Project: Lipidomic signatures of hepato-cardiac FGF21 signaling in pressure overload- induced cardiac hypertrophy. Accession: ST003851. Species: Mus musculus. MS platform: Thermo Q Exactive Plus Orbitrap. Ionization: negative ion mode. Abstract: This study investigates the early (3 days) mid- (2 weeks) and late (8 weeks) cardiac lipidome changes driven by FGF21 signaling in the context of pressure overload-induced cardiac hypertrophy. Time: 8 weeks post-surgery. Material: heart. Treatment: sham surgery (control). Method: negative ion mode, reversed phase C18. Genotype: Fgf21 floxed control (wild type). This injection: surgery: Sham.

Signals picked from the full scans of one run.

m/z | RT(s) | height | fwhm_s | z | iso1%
787.549 | 504 | 9.5e4 | 8 | - | -
219.004 | 504 | 7.1e4 | 34 | - | -
938.471 | 505 | 2.3e5 | 25 | - | -
170.986 | 505 | 1.1e5 | 39 | - | -
331.023 | 505 | 9.8e4 | 9 | - | -
235.003 | 505 | 9.7e4 | 5 | - | -
581.044 | 505 | 7.4e4 | 6 | - | -
647.053 | 505 | 6.3e4 | 13 | - | -
791.269 | 506 | 1.4e5 | 6 | - | -
467.441 | 506 | 1.2e5 | 7 | - | -
214.851 | 506 | 1.1e5 | 9 | - | -
513.020 | 506 | 7.5e4 | 10 | - | -
804.555 | 506 | 2.5e5 | 5 | - | -
200.997 | 506 | 1.1e5 | 5 | - | -
246.824 | 506 | 1.0e5 | 3 | - | -
349.013 | 506 | 7.9e4 | 4 | - | -
477.038 | 507 | 1.1e5 | 13 | - | -
176.858 | 508 | 1.4e5 | 17 | - | -
894.473 | 508 | 1.0e5 | 5 | - | -
776.561 | 508 | 1.4e5 | 7 | - | -
267.009 | 508 | 1.1e5 | 21 | - | -
789.812 | 509 | 1.8e5 | 9 | - | -
413.025 | 509 | 1.3e5 | 11 | - | -
889.475 | 510 | 2.7e5 | 15 | - | -
834.566 | 510 | 1.5e5 | 11 | - | -
283.264 | 510 | 1.8e5 | 12 | - | -
963.424 | 511 | 4.4e5 | 15 | - | -
791.274 | 511 | 1.9e5 | 6 | - | -
463.023 | 511 | 8.5e4 | 12 | - | -
181.856 | 511 | 6.8e4 | 9 | - | -
888.471 | 512 | 4.4e5 | 14 | - | -
327.233 | 512 | 1.5e5 | 10 | - | -
802.617 | 512 | 1.1e5 | 12 | - | -
788.545 | 513 | 4.0e5 | 11 | 1 | 61
940.471 | 513 | 3.4e5 | 26 | - | -
729.616 | 513 | 2.6e5 | 24 | - | -
858.528 | 513 | 2.6e5 | 11 | 1 | 49
279.164 | 513 | 9.4e4 | 5 | - | -
178.858 | 514 | 2.7e5 | 7 | - | -
495.029 | 514 | 9.1e4 | 10 | - | -
180.858 | 515 | 3.4e5 | 10 | - | -
177.859 | 515 | 3.2e5 | 10 | - | -
174.860 | 515 | 2.4e5 | 12 | - | -
916.482 | 515 | 1.7e5 | 3 | - | -
182.860 | 515 | 1.7e5 | 6 | - | -
179.859 | 515 | 1.7e5 | 12 | - | -
206.850 | 515 | 1.3e5 | 10 | - | -
179.856 | 515 | 1.1e5 | 6 | - | -
180.855 | 515 | 1.0e5 | 14 | - | -
820.587 | 515 | 9.1e4 | 6 | - | -
207.878 | 515 | 8.5e4 | 10 | - | -
211.849 | 515 | 8.4e4 | 7 | - | -
214.851 | 515 | 8.4e4 | 7 | - | -
173.081 | 515 | 7.8e4 | 13 | - | -
209.849 | 516 | 1.3e5 | 8 | - | -
941.474 | 516 | 9.3e4 | 6 | - | -
675.488 | 516 | 6.7e4 | 6 | - | -
214.846 | 516 | 6.5e4 | 4 | - | -
212.849 | 517 | 2.1e5 | 7 | - | -
774.545 | 517 | 2.1e5 | 12 | - | -
700.530 | 517 | 1.9e5 | 10 | - | -
244.823 | 517 | 1.5e5 | 18 | - | -
334.856 | 517 | 1.1e5 | 8 | - | -
221.118 | 517 | 7.5e4 | 86 | - | -
690.509 | 518 | 3.1e5 | 8 | 1 | 50
736.530 | 518 | 1.2e5 | 9 | - | -
201.858 | 518 | 1.1e5 | 13 | - | -
193.926 | 518 | 1.1e5 | 33 | - | -
279.172 | 518 | 9.2e4 | 42 | - | -
341.004 | 518 | 8.8e4 | 30 | - | -
188.997 | 518 | 8.0e4 | 11 | - | -
330.857 | 518 | 6.4e4 | 7 | - | -
1003.523 | 518 | 6.3e4 | 7 | - | -
892.608 | 519 | 3.6e5 | 11 | 1 | 50
242.906 | 519 | 2.0e5 | 8 | - | -
246.824 | 519 | 1.9e5 | 11 | - | -
243.824 | 519 | 1.6e5 | 11 | - | -
240.825 | 519 | 1.4e5 | 8 | - | -
336.856 | 519 | 1.3e5 | 7 | - | -
387.027 | 519 | 1.1e5 | 34 | - | -
199.850 | 519 | 1.0e5 | 8 | - | -
419.033 | 519 | 1.0e5 | 8 | - | -
245.824 | 519 | 9.9e4 | 9 | - | -
333.018 | 519 | 8.8e4 | 42 | - | -
333.857 | 519 | 8.3e4 | 8 | - | -
545.026 | 519 | 7.3e4 | 15 | - | -
369.000 | 519 | 7.2e4 | 50 | - | -
212.910 | 519 | 7.2e4 | 8 | - | -
897.598 | 519 | 7.0e4 | 5 | - | -
519.027 | 519 | 6.6e4 | 54 | - | -
152.996 | 519 | 6.2e4 | 58 | - | -
200.858 | 520 | 3.8e5 | 13 | - | -
479.034 | 520 | 6.8e4 | 141 | - | -
533.043 | 520 | 6.5e4 | 30 | - | -
814.598 | 521 | 1.1e5 | 8 | - | -
248.826 | 521 | 1.1e5 | 8 | - | -
625.517 | 521 | 1.0e5 | 8 | - | -
779.565 | 521 | 8.8e4 | 10 | - | -
218.129 | 521 | 8.4e4 | 8 | - | -
906.624 | 521 | 8.1e4 | 9 | 1 | 63
212.997 | 521 | 7.9e4 | 12 | - | -
305.023 | 521 | 7.4e4 | 56 | - | -
417.017 | 521 | 6.2e4 | 10 | - | -
206.942 | 521 | 2.1e5 | 24 | - | -
763.604 | 521 | 1.0e5 | 26 | - | -
243.899 | 521 | 7.6e4 | 4 | - | -
655.041 | 521 | 7.2e4 | 9 | - | -
762.546 | 522 | 1.7e5 | 6 | 1 | 44
772.596 | 522 | 7.2e4 | 9 | - | -
230.931 | 522 | 7.0e4 | 24 | - | -
238.932 | 522 | 6.4e4 | 26 | - | -
777.614 | 523 | 3.5e5 | 9 | 1 | 42
792.577 | 523 | 9.5e4 | 12 | 1 | 47
337.030 | 524 | 8.5e4 | 11 | - | -
469.030 | 524 | 8.2e4 | 28 | - | -
433.012 | 524 | 7.2e4 | 109 | - | -
234.929 | 524 | 8.7e4 | 21 | - | -
162.887 | 524 | 8.7e4 | 23 | - | -
784.551 | 524 | 6.8e4 | 13 | 1 | 65
726.546 | 524 | 6.5e4 | 9 | - | -
319.002 | 524 | 6.4e4 | 10 | - | -
838.598 | 525 | 1.5e5 | 13 | 1 | 50
253.119 | 525 | 7.1e4 | 56 | - | -
158.892 | 526 | 3.5e5 | 25 | - | -
203.940 | 527 | 2.5e5 | 24 | - | -
200.939 | 527 | 2.1e5 | 23 | - | -
219.004 | 527 | 6.7e4 | 55 | - | -
176.071 | 527 | 6.4e4 | 19 | - | -
198.941 | 527 | 3.1e5 | 24 | - | -
725.533 | 527 | 1.2e5 | 11 | - | -
219.113 | 527 | 9.8e4 | 58 | - | -
172.889 | 527 | 8.0e4 | 24 | - | -
202.939 | 528 | 3.4e5 | 25 | - | -
770.572 | 528 | 2.4e5 | 12 | 1 | 51
778.541 | 528 | 1.7e5 | 9 | 1 | 55
978.524 | 528 | 1.4e5 | 14 | - | -
742.633 | 528 | 7.9e4 | 19 | - | -
899.583 | 528 | 6.6e4 | 12 | - | -
340.860 | 528 | 6.5e4 | 13 | - | -
300.992 | 528 | 6.3e4 | 53 | - | -
201.940 | 529 | 3.2e5 | 24 | - | -
847.583 | 529 | 2.1e5 | 14 | 1 | 52
185.002 | 529 | 6.2e4 | 19 | - | -
979.523 | 529 | 2.3e5 | 14 | 1 | 64
944.570 | 529 | 1.7e5 | 13 | 1 | 67
405.017 | 529 | 8.1e4 | 59 | - | -
162.998 | 530 | 6.8e4 | 59 | - | -
851.565 | 530 | 6.2e4 | 26 | - | -
820.565 | 531 | 1.3e5 | 12 | 1 | 57
218.877 | 531 | 1.2e5 | 29 | - | -
898.581 | 531 | 9.9e4 | 14 | - | -
154.973 | 531 | 9.8e4 | 16 | - | -
161.888 | 531 | 9.3e4 | 25 | - | -
353.025 | 531 | 7.1e4 | 54 | - | -
209.004 | 531 | 7.1e4 | 22 | - | -
491.034 | 531 | 6.4e4 | 17 | - | -
231.005 | 531 | 6.3e4 | 51 | - | -
307.002 | 531 | 6.2e4 | 25 | - | -
857.612 | 531 | 4.0e5 | 12 | 1 | 31
794.572 | 531 | 9.3e4 | 10 | - | -
786.545 | 531 | 8.6e4 | 9 | 1 | 50
283.001 | 531 | 7.9e4 | 30 | - | -
369.036 | 531 | 7.8e4 | 57 | - | -
529.031 | 531 | 7.2e4 | 57 | - | -
427.021 | 531 | 6.5e4 | 20 | - | -
429.037 | 531 | 6.1e4 | 25 | - | -
172.097 | 532 | 3.8e5 | 55 | - | -
805.560 | 532 | 2.1e5 | 10 | 1 | 30
180.972 | 532 | 1.1e5 | 17 | - | -
164.888 | 532 | 1.1e5 | 25 | - | -
371.015 | 532 | 7.4e4 | 50 | - | -
220.984 | 532 | 6.8e4 | 61 | - | -
341.858 | 534 | 9.3e4 | 12 | - | -
236.995 | 534 | 6.5e4 | 58 | - | -
804.556 | 534 | 3.4e5 | 9 | - | -
289.012 | 534 | 6.1e4 | 6 | - | -
342.856 | 535 | 1.1e5 | 20 | - | -
291.007 | 535 | 9.4e4 | 28 | - | -
321.018 | 535 | 7.1e4 | 11 | - | -
228.905 | 535 | 6.1e4 | 8 | - | -
243.899 | 536 | 1.0e5 | 7 | - | -
245.004 | 537 | 6.9e4 | 14 | - | -
565.049 | 537 | 6.5e4 | 30 | - | -
736.530 | 538 | 4.7e5 | 9 | 1 | 43
750.546 | 538 | 2.2e5 | 10 | - | -
202.993 | 538 | 6.9e4 | 57 | - | -
455.014 | 538 | 6.1e4 | 20 | - | -
216.853 | 538 | 6.7e4 | 10 | - | -
451.039 | 538 | 6.3e4 | 46 | - | -
210.848 | 540 | 1.9e5 | 6 | - | -
373.011 | 540 | 8.6e4 | 58 | - | -
159.055 | 541 | 7.5e4 | 45 | - | -
445.032 | 541 | 7.0e4 | 23 | - | -
230.988 | 541 | 6.2e4 | 13 | - | -
563.016 | 542 | 7.5e4 | 8 | - | -
463.023 | 542 | 6.6e4 | 24 | - | -
914.471 | 543 | 2.4e5 | 15 | - | -
835.531 | 543 | 1.0e5 | 16 | - | -
545.026 | 543 | 8.1e4 | 35 | - | -
890.466 | 543 | 7.9e4 | 7 | - | -
